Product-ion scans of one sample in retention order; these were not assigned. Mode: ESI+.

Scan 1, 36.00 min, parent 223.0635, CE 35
207.0892:100 208.1057:22 209.0862:9 183.0497:3

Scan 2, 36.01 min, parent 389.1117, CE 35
296.9597:100 370.9995:22 149.1338:11 166.8397:7 223.2345:7 281.0586:4 133.0867:2

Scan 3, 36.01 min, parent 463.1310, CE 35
444.9415:100 421.7375:24 422.3750:12 371.1465:11 426.9470:8 416.4770:6 443.0704:5 399.1921:5 357.0801:5 400.1240:4 297.0579:3 375.4216:3 386.0332:3 448.0673:3 410.2060:3 417.3820:3 299.7525:3 343.1981:3

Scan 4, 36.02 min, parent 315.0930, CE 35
297.0140:100 274.0045:23 223.0457:9 279.3318:9 273.0351:8 287.2533:6 187.1967:6 255.1733:5 298.0336:4 219.2189:3 294.7133:3 115.0081:2 269.2378:2 298.9470:2 256.7461:2 229.2215:2

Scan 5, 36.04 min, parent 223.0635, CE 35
207.0477:100 208.0981:19 209.0391:8 182.9970:3

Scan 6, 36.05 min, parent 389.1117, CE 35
296.9431:100 149.0977:11 371.1395:11 223.1495:6 370.3598:4 281.2255:3 343.1777:3 133.1085:2

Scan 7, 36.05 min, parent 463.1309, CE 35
445.0140:100 421.9411:52 296.9454:19 427.1476:15 371.0564:13 399.1212:10 445.8413:9 193.0950:9 407.9916:7 430.9608:7 417.1637:6 439.7321:5 380.9359:5 429.3148:4 281.2517:4 195.0025:4 419.2733:4 285.3586:4

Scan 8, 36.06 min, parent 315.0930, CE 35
297.1627:100 273.8630:49 269.2352:20 283.1194:13 255.2202:11 298.0229:11 223.1763:10 291.9119:9 298.8818:9 243.0202:8 271.0806:7 277.7667:6 279.1323:6 287.1917:5 281.1517:5 180.0687:5 241.2828:5 197.1510:4

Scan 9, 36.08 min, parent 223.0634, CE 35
207.1261:100 208.0920:17 209.0095:9 183.0595:3

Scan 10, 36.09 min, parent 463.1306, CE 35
444.8549:100 421.9818:23 371.0596:15 399.9054:10 445.5182:10 429.0985:10 297.0853:7 427.0527:7 223.1231:6 410.0427:5 439.0791:4 403.3783:4 193.7971:4 399.1864:4 417.1991:3 381.3308:3 424.6704:3 291.2162:2

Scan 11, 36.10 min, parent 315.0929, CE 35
296.9029:100 273.9590:27 223.0301:15 279.1843:8 302.6796:6 272.8682:6 299.0700:6 243.0787:5 287.1663:5 294.1799:4 169.1818:4 255.2130:4 303.3558:3 288.1797:3 306.1410:2 283.0066:2 271.1287:2 304.9749:2

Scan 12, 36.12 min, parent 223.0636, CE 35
207.0789:100 208.0829:21 209.0621:9 182.9902:4

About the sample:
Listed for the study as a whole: Physcomitrium patens, blank sample
Mass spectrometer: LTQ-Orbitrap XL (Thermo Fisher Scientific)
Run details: strain: Gransden; treatment: 18O treatment; organism: Physcomitrium patens
Title: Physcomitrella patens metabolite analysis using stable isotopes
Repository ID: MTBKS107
